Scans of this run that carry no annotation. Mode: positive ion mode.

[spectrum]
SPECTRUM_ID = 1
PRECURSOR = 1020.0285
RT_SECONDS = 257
#mz, rel. int.
87.0491, 23
89.0651, 77
102.0738, 8
117.0986, 15
124.0891, 17
131.0793, 11
133.0951, 100
146.1041, 13
175.1088, 10
177.1250, 54
199.1403, 10
221.1546, 28
243.1705, 17
265.1849, 21
287.1999, 8
309.2136, 16
353.2436, 10
1020.0305, 18

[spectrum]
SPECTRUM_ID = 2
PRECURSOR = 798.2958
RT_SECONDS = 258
#mz, rel. int.
80.0593, 12
87.0491, 21
89.0650, 78
102.0744, 19
117.0987, 13
124.0893, 27
133.0952, 100
146.1044, 21
155.1104, 23
168.1194, 16
177.1250, 73
190.1343, 13
199.1401, 28
212.1494, 10
221.1549, 47
243.1700, 27
265.1844, 27
309.2138, 14

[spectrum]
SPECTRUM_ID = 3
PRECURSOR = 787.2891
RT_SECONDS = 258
#mz, rel. int.
80.0590, 13
87.0492, 21
89.0650, 77
102.0743, 20
117.0987, 14
124.0894, 26
133.0952, 100
146.1043, 20
155.1105, 22
168.1194, 16
175.1092, 10
177.1252, 76
190.1345, 12
199.1399, 29
221.1549, 48
243.1698, 27
265.1846, 28
309.2138, 14

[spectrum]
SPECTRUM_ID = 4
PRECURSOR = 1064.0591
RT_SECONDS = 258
#mz, rel. int.
87.0493, 20
89.0650, 67
102.0745, 11
117.0987, 11
124.0896, 19
131.0791, 9
133.0952, 100
146.1042, 10
175.1092, 10
177.1248, 50
199.1402, 8
221.1546, 22
243.1693, 11
265.1844, 19
309.2140, 13
353.2429, 10
397.2730, 8
1064.0609, 34

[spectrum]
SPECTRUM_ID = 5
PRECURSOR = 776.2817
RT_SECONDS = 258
#mz, rel. int.
80.0594, 14
87.0490, 24
89.0652, 82
102.0743, 24
117.0986, 12
124.0897, 27
131.0790, 10
133.0952, 100
146.1045, 21
155.1104, 23
168.1193, 15
177.1251, 73
190.1339, 12
199.1405, 25
221.1553, 44
243.1698, 24
265.1846, 26
309.2144, 11

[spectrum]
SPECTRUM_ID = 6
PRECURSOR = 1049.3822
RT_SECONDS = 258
#mz, rel. int.
87.0489, 23
89.0650, 67
102.0744, 10
117.0987, 11
124.0895, 20
131.0790, 9
133.0956, 100
146.1044, 14
155.1103, 8
175.1092, 10
177.1253, 49
199.1401, 7
221.1551, 20
243.1701, 9
265.1850, 16
309.2149, 9
353.2425, 7
1049.3853, 19

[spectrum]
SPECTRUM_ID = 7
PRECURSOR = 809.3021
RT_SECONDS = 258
#mz, rel. int.
80.0591, 11
87.0489, 22
89.0648, 76
102.0742, 18
117.0989, 13
124.0894, 26
133.0950, 100
146.1043, 20
155.1101, 22
168.1193, 16
175.1090, 10
177.1247, 75
190.1337, 13
199.1398, 29
221.1545, 48
243.1700, 26
265.1842, 27
309.2141, 13

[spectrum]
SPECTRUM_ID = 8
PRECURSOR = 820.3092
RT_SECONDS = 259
#mz, rel. int.
80.0592, 11
87.0489, 22
89.0649, 75
102.0742, 18
117.0986, 13
124.0893, 22
131.0795, 9
133.0949, 100
146.1045, 17
155.1101, 19
168.1190, 14
177.1249, 71
190.1341, 12
199.1403, 29
221.1546, 48
243.1700, 28
265.1844, 31
309.2137, 15

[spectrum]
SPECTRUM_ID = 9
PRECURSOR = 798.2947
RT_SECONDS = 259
#mz, rel. int.
80.0590, 12
87.0490, 20
89.0649, 79
102.0740, 21
117.0987, 15
124.0894, 26
133.0949, 100
146.1045, 19
155.1103, 20
168.1195, 16
177.1246, 76
190.1339, 14
199.1399, 30
212.1483, 10
221.1546, 50
243.1697, 28
265.1842, 26
309.2148, 13

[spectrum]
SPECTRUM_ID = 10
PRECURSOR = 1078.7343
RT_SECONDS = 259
#mz, rel. int.
87.0491, 20
89.0649, 70
102.0744, 11
117.0987, 11
124.0895, 17
131.0793, 8
133.0950, 100
146.1044, 11
155.1105, 7
175.1092, 9
177.1249, 52
199.1397, 8
221.1539, 22
243.1691, 8
265.1841, 17
309.2129, 8
353.2431, 8
1078.7338, 35

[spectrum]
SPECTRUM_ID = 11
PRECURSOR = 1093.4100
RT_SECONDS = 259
#mz, rel. int.
80.0592, 7
87.0490, 25
89.0648, 72
102.0745, 9
113.0673, 6
117.0990, 11
124.0894, 19
131.0789, 9
133.0952, 100
134.0984, 7
146.1044, 13
155.1110, 9
175.1095, 9
177.1251, 45
221.1542, 16
265.1843, 9
309.2150, 6
1093.4119, 26

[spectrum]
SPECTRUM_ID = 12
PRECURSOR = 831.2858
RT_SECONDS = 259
#mz, rel. int.
80.0560, 10
87.0456, 20
89.0615, 74
102.0703, 16
117.0939, 14
124.0844, 23
133.0900, 100
146.0986, 18
155.1042, 20
168.1127, 14
177.1181, 73
190.1267, 13
199.1325, 26
212.1407, 9
221.1461, 48
243.1605, 27
265.1740, 29
309.2017, 15

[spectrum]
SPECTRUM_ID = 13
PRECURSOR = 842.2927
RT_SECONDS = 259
#mz, rel. int.
80.0560, 10
87.0457, 21
89.0615, 75
102.0705, 17
117.0944, 14
124.0846, 24
133.0901, 100
146.0990, 16
155.1042, 16
168.1133, 12
177.1185, 64
190.1268, 11
199.1329, 24
221.1463, 40
243.1606, 26
265.1745, 27
287.1881, 9
309.2026, 14

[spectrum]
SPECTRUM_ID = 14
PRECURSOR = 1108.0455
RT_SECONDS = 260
#mz, rel. int.
87.0459, 24
89.0615, 69
102.0703, 9
113.0627, 6
117.0942, 9
124.0849, 21
131.0744, 10
133.0901, 100
134.0937, 7
146.0987, 12
155.1050, 9
175.1028, 9
177.1180, 47
221.1463, 16
265.1747, 9
309.2016, 7
353.2307, 6
1108.0474, 32

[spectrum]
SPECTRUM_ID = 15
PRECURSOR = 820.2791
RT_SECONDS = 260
#mz, rel. int.
80.0562, 10
87.0457, 20
89.0615, 80
102.0706, 17
117.0944, 14
124.0845, 24
131.0747, 9
133.0899, 100
146.0989, 18
155.1044, 18
168.1124, 14
177.1183, 68
190.1272, 10
199.1328, 24
221.1467, 44
243.1604, 24
265.1748, 26
309.2021, 12

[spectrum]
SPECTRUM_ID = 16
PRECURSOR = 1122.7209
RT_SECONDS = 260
#mz, rel. int.
87.0458, 22
89.0616, 64
102.0701, 7
113.0628, 6
117.0942, 11
124.0845, 16
131.0742, 10
133.0901, 100
134.0933, 6
146.0989, 11
155.1041, 7
175.1022, 8
177.1186, 48
221.1462, 18
265.1739, 11
309.2011, 9
353.2300, 7
1122.7224, 45

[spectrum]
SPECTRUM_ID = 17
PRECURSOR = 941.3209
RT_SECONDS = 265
#mz, rel. int.
87.0427, 21
89.0583, 73
102.0664, 15
117.0896, 16
124.0802, 21
131.0692, 10
133.0849, 100
146.0935, 17
155.0986, 13
168.1066, 10
177.1116, 61
190.1206, 10
199.1257, 20
221.1380, 34
243.1515, 18
265.1644, 25
287.1769, 10
309.1902, 16

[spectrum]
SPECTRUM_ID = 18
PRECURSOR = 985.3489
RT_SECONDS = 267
#mz, rel. int.
80.0530, 11
87.0426, 22
89.0584, 82
102.0663, 14
117.0898, 16
124.0799, 23
131.0693, 11
133.0853, 100
134.0879, 8
146.0944, 12
155.0995, 10
175.0959, 10
177.1118, 60
199.1266, 11
221.1392, 33
243.1527, 13
265.1655, 24
309.1895, 16

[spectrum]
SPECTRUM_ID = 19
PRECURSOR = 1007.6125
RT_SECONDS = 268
#mz, rel. int.
80.0529, 7
87.0430, 20
89.0584, 75
102.0663, 10
117.0896, 13
124.0809, 18
131.0690, 10
133.0852, 100
146.0938, 14
155.0993, 8
175.0964, 8
177.1120, 54
199.1260, 9
221.1383, 25
243.1524, 16
265.1651, 19
309.1913, 12
353.2189, 9

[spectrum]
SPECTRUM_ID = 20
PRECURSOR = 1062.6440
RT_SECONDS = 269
#mz, rel. int.
80.0533, 9
87.0430, 17
89.0582, 78
113.0587, 8
117.0903, 8
124.0797, 19
131.0687, 12
133.0848, 100
146.0943, 16
166.0901, 9
168.1066, 8
175.0963, 8
177.1124, 53
221.1390, 25
265.1646, 15
309.1893, 8
1061.1309, 9
1062.6321, 8

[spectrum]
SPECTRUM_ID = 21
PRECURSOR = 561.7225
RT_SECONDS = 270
#mz, rel. int.
80.0531, 29
87.0428, 18
89.0584, 85
102.0667, 50
111.0719, 5
124.0802, 57
131.0688, 5
133.0854, 100
134.0886, 5
146.0936, 39
155.0994, 29
168.1075, 19
177.1121, 65
190.1202, 7
199.1254, 16
221.1386, 19
243.1516, 6
265.1647, 5

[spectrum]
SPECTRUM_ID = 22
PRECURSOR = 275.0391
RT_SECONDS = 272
#mz, rel. int.
91.0536, 4
123.1135, 2
124.0010, 2
128.0631, 5
129.0679, 17
158.9757, 100
159.1014, 3
159.9815, 5
160.9710, 19
162.0245, 2
196.9920, 4
205.0983, 2
208.1321, 2
211.1149, 2
219.0338, 3
246.0052, 2
249.1082, 2
275.0396, 30

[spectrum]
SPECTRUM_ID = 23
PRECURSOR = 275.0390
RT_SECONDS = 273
#mz, rel. int.
91.0527, 3
92.0561, 2
105.0896, 2
129.0434, 2
129.0683, 17
130.0789, 2
137.1372, 2
158.9755, 100
159.9800, 7
160.9724, 33
162.0252, 3
198.9888, 2
212.0367, 3
225.0541, 2
256.2529, 2
263.1530, 2
267.1476, 2
275.0401, 42

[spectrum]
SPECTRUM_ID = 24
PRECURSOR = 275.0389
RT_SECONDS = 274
#mz, rel. int.
83.0842, 1
91.0531, 4
93.0691, 1
122.9981, 2
125.0119, 1
128.0599, 2
129.0683, 10
155.0596, 1
158.9758, 100
159.9798, 10
160.9749, 24
190.0790, 1
202.1404, 1
204.0862, 1
205.1027, 1
212.0361, 1
245.8283, 2
275.0362, 31

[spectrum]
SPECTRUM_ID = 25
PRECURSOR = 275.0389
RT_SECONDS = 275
#mz, rel. int.
115.0534, 5
122.9990, 6
129.0701, 15
132.9621, 4
145.0148, 2
153.1266, 3
158.9764, 100
159.9876, 4
160.9471, 2
160.9744, 27
187.0848, 3
196.9959, 4
197.9955, 3
239.7916, 3
240.0723, 6
263.1717, 3
263.2472, 4
275.0407, 42

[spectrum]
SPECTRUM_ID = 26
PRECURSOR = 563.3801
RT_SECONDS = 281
#mz, rel. int.
80.0533, 43
87.0430, 20
89.0582, 99
90.0629, 8
102.0674, 57
117.0897, 8
124.0803, 53
133.0854, 100
146.0940, 46
155.0987, 33
166.0895, 6
168.1067, 20
177.1123, 71
190.1206, 11
199.1255, 16
221.1393, 18
265.1667, 7
563.3782, 68

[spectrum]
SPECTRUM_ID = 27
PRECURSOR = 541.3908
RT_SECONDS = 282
#mz, rel. int.
80.0529, 49
87.0426, 40
89.0588, 80
102.0677, 56
117.0929, 15
124.0799, 59
131.0733, 12
133.0858, 100
134.0864, 6
146.0924, 45
155.0990, 30
158.1028, 7
168.1102, 24
177.1126, 54
190.1208, 12
199.1317, 12
221.1395, 22
265.1676, 7

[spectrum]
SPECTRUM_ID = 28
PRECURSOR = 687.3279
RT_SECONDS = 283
#mz, rel. int.
80.0530, 24
87.0432, 24
89.0582, 79
102.0671, 33
117.0898, 15
124.0799, 45
133.0854, 100
146.0932, 30
155.0990, 21
166.0900, 12
168.1070, 23
177.1124, 55
188.1043, 10
190.1210, 14
199.1245, 15
212.1346, 12
221.1385, 17
265.1657, 10

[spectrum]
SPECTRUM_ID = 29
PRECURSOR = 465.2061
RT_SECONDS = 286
#mz, rel. int.
87.0435, 13
89.0576, 14
127.0956, 13
133.0652, 9
138.0995, 10
140.0719, 11
145.1000, 9
147.0998, 9
150.1202, 9
163.1118, 11
178.0710, 9
223.1452, 9
403.1444, 10
415.4955, 9
462.3049, 19
463.2694, 17
463.3037, 12
465.2111, 100

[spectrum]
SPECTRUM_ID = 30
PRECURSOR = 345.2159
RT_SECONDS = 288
#mz, rel. int.
146.0600, 2
147.0536, 5
160.0730, 2
184.0771, 3
185.0741, 2
186.0800, 2
206.0704, 2
219.0825, 2
234.0583, 2
269.2016, 2
284.2001, 3
285.1983, 7
327.2064, 2
336.7162, 2
343.1266, 2
343.2095, 100
343.3365, 2
345.2179, 29

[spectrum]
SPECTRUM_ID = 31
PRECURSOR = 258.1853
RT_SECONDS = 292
#mz, rel. int.
131.0867, 4
133.1014, 3
158.9892, 3
159.0668, 12
160.0714, 4
162.0313, 3
172.0773, 17
173.0879, 3
182.1202, 3
186.0921, 4
205.0494, 3
237.0244, 3
240.2788, 4
244.8561, 3
245.1259, 3
254.2596, 3
256.2539, 3
258.1859, 100

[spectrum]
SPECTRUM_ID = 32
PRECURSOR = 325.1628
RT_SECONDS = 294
#mz, rel. int.
77.9232, 9
110.0292, 10
124.1204, 9
138.1012, 10
147.1146, 10
151.0705, 7
169.1474, 6
183.1284, 10
195.1236, 7
203.1466, 7
223.2059, 9
225.1306, 7
265.1383, 13
266.9282, 7
281.0993, 8
323.1826, 23
323.2615, 9
325.1646, 100

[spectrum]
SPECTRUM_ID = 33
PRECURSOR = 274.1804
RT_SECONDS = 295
#mz, rel. int.
128.0468, 4
137.9643, 3
158.0622, 3
159.0667, 25
160.0691, 5
162.0522, 4
172.0742, 5
173.0798, 4
176.1079, 3
186.0930, 8
189.0702, 3
200.1036, 3
211.9553, 3
220.1777, 3
256.2599, 4
264.1422, 4
272.1889, 3
274.1808, 100

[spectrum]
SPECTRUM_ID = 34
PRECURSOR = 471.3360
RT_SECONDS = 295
#mz, rel. int.
89.0585, 2
133.0868, 3
158.9800, 2
171.1382, 100
172.1408, 14
175.1155, 2
177.1138, 2
221.1351, 2
305.1642, 2
333.2870, 3
355.1288, 3
431.2684, 2
435.3122, 2
453.3019, 22
453.9366, 2
454.3107, 7
455.3117, 2
469.1998, 3

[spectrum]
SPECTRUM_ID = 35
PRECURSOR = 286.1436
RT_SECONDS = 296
#mz, rel. int.
112.0769, 4
115.0519, 7
117.0681, 5
123.1169, 6
131.0500, 5
135.0432, 13
143.0458, 8
171.0446, 5
173.0573, 6
198.0823, 9
200.1144, 6
201.0551, 65
202.0558, 9
203.1595, 5
229.0926, 5
267.2669, 6
278.1483, 7
286.1452, 100

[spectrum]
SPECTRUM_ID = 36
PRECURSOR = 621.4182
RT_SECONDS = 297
#mz, rel. int.
133.0846, 16
227.9224, 14
243.9409, 15
245.9342, 13
247.9346, 15
248.9154, 10
267.9406, 10
289.9427, 15
329.9565, 11
351.9613, 11
393.9713, 16
413.9769, 13
455.9886, 10
475.9956, 21
477.9879, 16
540.0050, 50
558.0182, 15
621.4205, 100

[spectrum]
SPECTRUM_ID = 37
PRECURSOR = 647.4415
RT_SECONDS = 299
#mz, rel. int.
80.0523, 5
89.0584, 20
124.0787, 5
133.0846, 16
146.0934, 4
155.0989, 3
166.0916, 5
171.1381, 100
172.1416, 6
177.1106, 14
199.1237, 3
221.1365, 6
243.1586, 5
254.1449, 4
271.1815, 3
629.4060, 7
630.4027, 5
647.4415, 22

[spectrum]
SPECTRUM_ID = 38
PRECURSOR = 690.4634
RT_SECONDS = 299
#mz, rel. int.
87.0443, 9
89.0583, 19
102.0669, 9
111.0719, 4
133.0860, 19
146.0944, 4
155.0965, 7
166.0858, 5
171.1382, 92
172.1410, 9
177.1122, 10
188.1004, 4
199.1279, 6
221.1422, 5
265.1661, 8
673.4398, 12
674.4368, 5
690.4666, 100

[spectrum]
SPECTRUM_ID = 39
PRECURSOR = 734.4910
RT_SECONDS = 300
#mz, rel. int.
80.0526, 5
89.0583, 12
124.0781, 10
133.0841, 17
134.0843, 4
159.1029, 3
166.0879, 3
171.1377, 100
172.1388, 17
177.1139, 5
243.1515, 5
256.1648, 3
303.1225, 3
374.8893, 3
702.3798, 3
717.4650, 12
718.4686, 4
734.4938, 54

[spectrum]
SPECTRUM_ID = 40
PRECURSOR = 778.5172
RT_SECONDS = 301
#mz, rel. int.
89.0580, 21
113.0587, 7
124.0803, 9
133.0844, 25
166.0930, 14
171.1388, 100
172.1409, 11
177.1123, 19
188.1006, 8
199.1200, 11
221.1354, 10
222.1326, 8
343.1301, 8
353.2332, 7
405.2251, 7
421.2416, 9
761.4925, 7
778.5192, 80

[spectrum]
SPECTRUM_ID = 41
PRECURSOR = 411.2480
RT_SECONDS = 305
#mz, rel. int.
79.0507, 1
147.0807, 1
149.1316, 3
155.0800, 1
160.8582, 1
177.1705, 1
199.1757, 1
291.1543, 3
292.1571, 1
310.1628, 1
351.1731, 4
351.2093, 1
377.8690, 1
382.0610, 1
396.2200, 1
401.2910, 1
409.2262, 2
411.2509, 100

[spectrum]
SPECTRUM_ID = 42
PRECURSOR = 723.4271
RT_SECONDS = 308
#mz, rel. int.
89.0585, 9
133.0854, 7
177.1101, 4
199.1216, 3
221.1371, 4
223.1418, 3
335.2175, 11
336.2299, 3
406.2949, 3
411.2501, 100
412.2502, 27
413.2583, 6
445.2277, 4
446.2221, 3
463.2589, 2
483.2598, 3
500.5064, 3
501.7601, 2

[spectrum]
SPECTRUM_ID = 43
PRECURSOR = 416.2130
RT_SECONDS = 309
#mz, rel. int.
81.0303, 1
91.0535, 2
103.0469, 1
119.0569, 1
119.0845, 100
120.0867, 11
129.0534, 3
133.0625, 4
135.0803, 18
136.0828, 2
145.0540, 1
147.0639, 3
221.1555, 1
281.1422, 2
378.1298, 1

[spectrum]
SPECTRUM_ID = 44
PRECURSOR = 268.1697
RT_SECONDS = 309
#mz, rel. int.
98.9837, 6
117.0667, 4
145.0489, 4
155.0056, 3
158.0610, 4
159.0665, 15
172.0752, 9
176.0681, 4
183.0645, 13
184.0768, 11
196.0755, 5
197.0797, 8
198.0860, 6
199.0997, 5
210.0913, 28
211.0972, 10
240.0272, 5
268.1685, 100

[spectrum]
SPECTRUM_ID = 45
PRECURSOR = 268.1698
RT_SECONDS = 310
#mz, rel. int.
145.0857, 2
154.0668, 3
158.0629, 2
159.0695, 13
160.0726, 3
172.0737, 8
183.0666, 9
184.0755, 4
196.0802, 10
198.0922, 5
210.0907, 23
211.0576, 3
211.0979, 11
212.1010, 7
218.2679, 7
264.2364, 3
266.1547, 3
268.1712, 100

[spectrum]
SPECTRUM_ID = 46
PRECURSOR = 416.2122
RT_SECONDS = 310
#mz, rel. int.
107.0822, 3
109.1089, 2
110.9728, 2
113.9657, 2
119.0842, 100
120.0880, 13
129.0540, 2
135.0805, 11
147.0656, 3
197.1299, 2
229.2400, 2
276.1357, 2
335.1449, 2
337.1118, 2
391.1474, 6
392.1718, 2
412.1899, 2
414.2600, 3

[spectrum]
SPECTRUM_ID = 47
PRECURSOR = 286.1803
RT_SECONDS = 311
#mz, rel. int.
88.0697, 3
95.0878, 5
113.0566, 3
125.1313, 3
159.0675, 9
160.0743, 9
172.0755, 5
174.0509, 3
175.0626, 3
183.0679, 4
184.0787, 15
188.0671, 4
197.0763, 2
198.0909, 9
210.0915, 3
212.1164, 3
266.2841, 3
286.1810, 100

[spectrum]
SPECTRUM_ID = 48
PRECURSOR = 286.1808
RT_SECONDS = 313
#mz, rel. int.
132.0321, 2
146.0607, 3
158.0597, 5
159.0670, 10
162.0551, 3
170.0613, 4
172.0721, 6
183.0687, 3
184.0772, 16
185.0788, 7
187.0857, 3
198.0885, 9
212.1057, 3
226.0878, 2
241.1549, 3
249.1856, 2
269.1730, 3
286.1803, 100

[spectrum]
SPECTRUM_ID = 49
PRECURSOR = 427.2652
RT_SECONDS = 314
#mz, rel. int.
155.0090, 4
173.0217, 1
198.0513, 1
211.2078, 2
216.0636, 6
217.0802, 1
254.2481, 11
255.2503, 2
285.1854, 1
285.2428, 100
286.2453, 27
287.2512, 3
365.2084, 10
366.2047, 1
408.2513, 17
409.2537, 5
425.2572, 1
427.2645, 10

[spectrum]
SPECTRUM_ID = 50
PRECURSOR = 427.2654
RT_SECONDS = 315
#mz, rel. int.
95.0865, 3
157.0893, 1
173.0241, 2
211.2075, 3
216.0598, 4
247.1712, 1
254.2485, 8
285.2428, 100
286.2471, 22
287.2698, 2
365.1706, 1
365.2132, 8
366.2308, 2
383.2186, 2
408.2499, 16
409.2556, 6
425.2545, 3
427.2670, 13

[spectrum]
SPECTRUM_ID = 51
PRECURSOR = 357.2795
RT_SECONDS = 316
#mz, rel. int.
83.0862, 11
91.0523, 21
99.0423, 12
133.0639, 18
161.1359, 39
174.1406, 18
175.1488, 23
177.1669, 14
209.1541, 22
215.1851, 26
247.8732, 12
260.1788, 14
287.2020, 25
293.2510, 12
314.1773, 17
319.2311, 17
355.2529, 30
357.2787, 100

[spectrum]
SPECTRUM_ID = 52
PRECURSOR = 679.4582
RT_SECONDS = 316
#mz, rel. int.
89.0588, 5
124.0793, 6
133.0864, 15
144.0762, 4
155.1008, 5
168.1080, 8
171.1391, 4
177.1117, 6
232.1334, 3
259.1670, 2
264.1339, 3
265.1607, 5
279.8470, 3
357.1279, 3
371.1672, 3
614.0266, 3
677.4430, 3
679.4603, 100

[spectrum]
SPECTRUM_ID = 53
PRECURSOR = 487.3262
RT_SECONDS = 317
#mz, rel. int.
79.0523, 13
122.0250, 7
163.1376, 9
189.0334, 8
208.9932, 7
209.0288, 7
209.9585, 8
215.1811, 11
247.1702, 13
291.1910, 9
312.2631, 12
319.2316, 7
367.2076, 8
387.2446, 9
405.1628, 7
437.1986, 8
442.1762, 9
487.3239, 100

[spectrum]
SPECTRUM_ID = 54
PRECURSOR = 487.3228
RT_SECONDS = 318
#mz, rel. int.
93.0682, 9
95.0882, 7
152.0597, 7
177.1144, 7
215.1790, 8
308.2002, 8
353.2309, 10
383.0984, 9
383.1603, 7
413.2539, 9
424.3177, 8
426.1399, 10
442.8283, 8
444.1435, 12
467.1779, 11
484.8703, 7
485.2873, 8
487.3282, 100

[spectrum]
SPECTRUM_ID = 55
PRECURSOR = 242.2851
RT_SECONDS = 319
#mz, rel. int.
85.1001, 14
99.0773, 4
107.0557, 8
107.0872, 14
123.1145, 5
125.9580, 5
134.0373, 6
171.1364, 9
195.0723, 5
207.0971, 7
223.2181, 7
242.2856, 100

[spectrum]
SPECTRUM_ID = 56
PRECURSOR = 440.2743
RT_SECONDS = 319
#mz, rel. int.
85.1001, 4
95.0818, 4
109.1001, 5
122.0238, 5
127.0692, 4
167.1083, 4
243.2155, 4
299.2583, 100
300.2611, 21
317.1782, 4
319.1807, 4
358.1544, 8
374.0984, 5
407.1635, 4
416.1783, 4
438.2231, 10
438.2615, 4
438.2969, 9

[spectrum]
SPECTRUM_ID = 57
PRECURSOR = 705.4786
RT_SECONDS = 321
#mz, rel. int.
133.0854, 20
135.1148, 5
175.1464, 7
177.1109, 13
187.1460, 6
195.1387, 6
243.2101, 6
247.1767, 6
263.2068, 5
337.2495, 17
355.2639, 48
356.2679, 9
357.2782, 100
358.2821, 33
359.2845, 6
373.2740, 25
374.2769, 10
375.2958, 11

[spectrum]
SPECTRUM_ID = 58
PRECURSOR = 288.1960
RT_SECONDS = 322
#mz, rel. int.
97.9661, 1
120.0425, 1
124.1073, 1
139.0066, 1
159.0676, 17
162.0581, 7
163.0617, 1
171.0631, 1
172.0760, 3
173.0844, 2
186.0897, 7
187.0905, 1
188.0774, 3
189.0843, 1
248.1158, 1
270.1852, 1
284.1220, 1
288.1971, 100

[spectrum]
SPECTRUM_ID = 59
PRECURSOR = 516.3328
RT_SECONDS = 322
#mz, rel. int.
102.0652, 9
104.1047, 14
119.0834, 10
177.1147, 14
184.0717, 20
247.1456, 8
303.2131, 8
319.0078, 9
384.2584, 7
452.3141, 41
453.3131, 9
454.3276, 9
470.2756, 12
470.3282, 61
471.3324, 26
472.3353, 15
498.3235, 12
516.3257, 100

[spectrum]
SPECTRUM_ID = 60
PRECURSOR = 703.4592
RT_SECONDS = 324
#mz, rel. int.
89.0600, 8
133.0857, 7
145.1063, 5
177.1118, 9
199.1478, 5
213.1671, 6
225.1606, 5
283.2063, 5
285.1847, 8
337.2520, 35
338.2587, 15
345.2213, 6
355.2641, 100
356.2668, 22
357.2671, 8
373.2721, 66
374.2799, 24
523.2946, 6

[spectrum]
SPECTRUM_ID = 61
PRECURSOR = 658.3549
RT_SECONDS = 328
#mz, rel. int.
89.0572, 33
91.0528, 11
124.0772, 11
133.0878, 21
135.1165, 10
155.0081, 14
161.1205, 11
162.0777, 75
168.1111, 13
177.1122, 32
265.1646, 16
325.2754, 100
326.2740, 11
327.2772, 13
595.2961, 13
655.3560, 13
656.3402, 15
658.3644, 89

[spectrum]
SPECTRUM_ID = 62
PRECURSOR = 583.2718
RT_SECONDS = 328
#mz, rel. int.
87.0409, 17
89.0573, 24
102.0672, 18
133.0869, 27
145.1019, 18
146.0892, 17
155.0988, 17
177.1094, 11
201.1604, 22
316.8578, 11
401.2293, 12
402.2316, 12
403.2002, 10
461.2488, 19
521.2767, 33
523.2557, 28
581.2952, 94
583.2755, 100

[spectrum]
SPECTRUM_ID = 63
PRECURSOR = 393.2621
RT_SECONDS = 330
#mz, rel. int.
135.1126, 4
144.0995, 4
150.0249, 4
155.0081, 6
155.0673, 10
173.0755, 5
209.0995, 5
277.9989, 4
279.2965, 5
349.0027, 7
351.1244, 4
363.3135, 6
369.1398, 4
369.2193, 4
375.1431, 5
375.2525, 8
391.2482, 9
393.2588, 100

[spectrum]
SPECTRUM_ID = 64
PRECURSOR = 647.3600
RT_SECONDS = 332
#mz, rel. int.
89.0564, 3
133.0849, 7
144.0639, 6
155.0083, 3
162.0761, 71
168.1052, 3
173.0200, 5
177.1117, 5
221.1459, 3
247.0582, 6
313.2741, 100
314.2779, 25
393.2452, 4
449.2672, 6
467.2792, 16
485.2845, 5
645.4175, 2
647.3575, 17

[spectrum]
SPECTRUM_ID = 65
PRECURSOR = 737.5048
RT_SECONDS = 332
#mz, rel. int.
89.0589, 2
133.0842, 4
133.1005, 4
177.1105, 2
213.1690, 2
215.1364, 2
221.1366, 4
273.1692, 2
290.1612, 2
301.8460, 2
371.1689, 3
371.2408, 3
441.2624, 2
507.3011, 2
541.3126, 2
735.4138, 2
735.4810, 2
737.5047, 100

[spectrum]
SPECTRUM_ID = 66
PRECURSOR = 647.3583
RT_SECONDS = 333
#mz, rel. int.
89.0580, 8
133.0851, 10
146.0907, 5
155.0091, 11
162.0763, 75
163.0782, 5
168.1106, 5
173.0214, 6
177.1143, 5
199.1249, 8
199.1698, 5
313.2749, 100
314.2762, 25
393.2395, 6
449.2656, 12
467.2740, 12
485.2837, 5
647.3610, 22

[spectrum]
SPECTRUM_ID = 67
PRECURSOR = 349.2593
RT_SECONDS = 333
#mz, rel. int.
95.0847, 16
109.1001, 9
151.1464, 24
152.1523, 5
195.1148, 3
198.0294, 3
199.1302, 4
199.1700, 100
200.1707, 16
211.1682, 10
243.1982, 4
271.1929, 18
272.1952, 5
291.1518, 3
291.1885, 3
303.2577, 3
331.2715, 10
347.1976, 7

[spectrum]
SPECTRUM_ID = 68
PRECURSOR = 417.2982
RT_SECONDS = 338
#mz, rel. int.
93.0703, 28
95.0839, 21
106.0487, 49
116.0332, 25
133.0625, 45
145.0597, 73
155.1121, 15
163.0713, 35
177.1648, 19
237.2174, 18
266.2541, 24
285.2671, 20
294.2427, 15
312.2514, 100
381.2773, 46
399.2844, 83
400.2895, 29
417.3029, 26

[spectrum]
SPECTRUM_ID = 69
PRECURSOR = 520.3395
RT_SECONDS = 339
#mz, rel. int.
101.0900, 4
104.1043, 24
133.0862, 9
143.0881, 4
147.0383, 5
157.1289, 5
184.0732, 100
185.0681, 6
187.1522, 5
212.9765, 5
431.1564, 10
441.2871, 4
454.1834, 5
468.8071, 5
472.1719, 6
517.2954, 7
518.3093, 7
520.3420, 67

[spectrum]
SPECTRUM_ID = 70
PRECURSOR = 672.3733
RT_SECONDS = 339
#mz, rel. int.
89.0599, 7
133.0867, 10
155.0106, 4
162.0759, 58
163.0782, 6
173.0198, 6
199.1259, 4
265.2543, 6
339.2906, 100
340.2946, 13
475.2828, 6
493.2909, 11
494.2869, 4
511.2981, 5
609.2859, 5
669.3162, 11
670.3313, 5
672.3729, 96

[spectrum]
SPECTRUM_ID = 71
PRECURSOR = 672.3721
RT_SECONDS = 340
#mz, rel. int.
133.0868, 4
144.0634, 3
155.0082, 5
162.0757, 61
163.0781, 4
173.0219, 4
177.1111, 3
247.0565, 7
265.2485, 2
339.2894, 89
340.2932, 21
475.2838, 7
493.2945, 18
494.3001, 3
511.3041, 5
669.3078, 8
670.3179, 6
672.3732, 100

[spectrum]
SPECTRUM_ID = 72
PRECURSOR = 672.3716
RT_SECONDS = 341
#mz, rel. int.
98.9810, 4
144.0719, 5
155.0105, 8
157.1033, 5
162.0753, 73
163.0783, 6
227.1772, 6
247.0577, 7
339.2895, 100
340.2935, 30
341.2934, 5
475.2832, 8
493.2923, 14
511.3042, 7
609.2870, 9
669.3060, 32
670.3138, 15
672.3726, 86

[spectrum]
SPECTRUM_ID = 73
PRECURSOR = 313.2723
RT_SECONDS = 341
#mz, rel. int.
81.0684, 10
95.0877, 6
109.1030, 4
124.1191, 3
134.1051, 3
159.0726, 4
223.0662, 4
228.1044, 4
270.1151, 7
276.2006, 4
279.2338, 6
293.2158, 5
293.2488, 3
296.2950, 5
311.1685, 4
311.2326, 3
311.3034, 6
313.2742, 100

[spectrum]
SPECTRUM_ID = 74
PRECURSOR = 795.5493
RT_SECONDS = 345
#mz, rel. int.
81.0297, 4
117.0922, 3
133.0837, 9
169.1231, 3
177.1090, 3
199.1176, 3
376.0975, 4
450.2861, 3
590.7040, 3
622.3044, 3
625.6978, 3
637.8987, 4
738.4073, 5
785.4460, 3
791.5959, 5
793.3775, 3
793.4794, 8
795.5443, 100

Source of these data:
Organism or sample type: Homo sapiens
MS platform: maXis
Study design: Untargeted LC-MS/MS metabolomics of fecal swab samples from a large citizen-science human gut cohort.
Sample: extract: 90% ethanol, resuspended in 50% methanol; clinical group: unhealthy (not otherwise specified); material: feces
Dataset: AmericanGut3K dataset
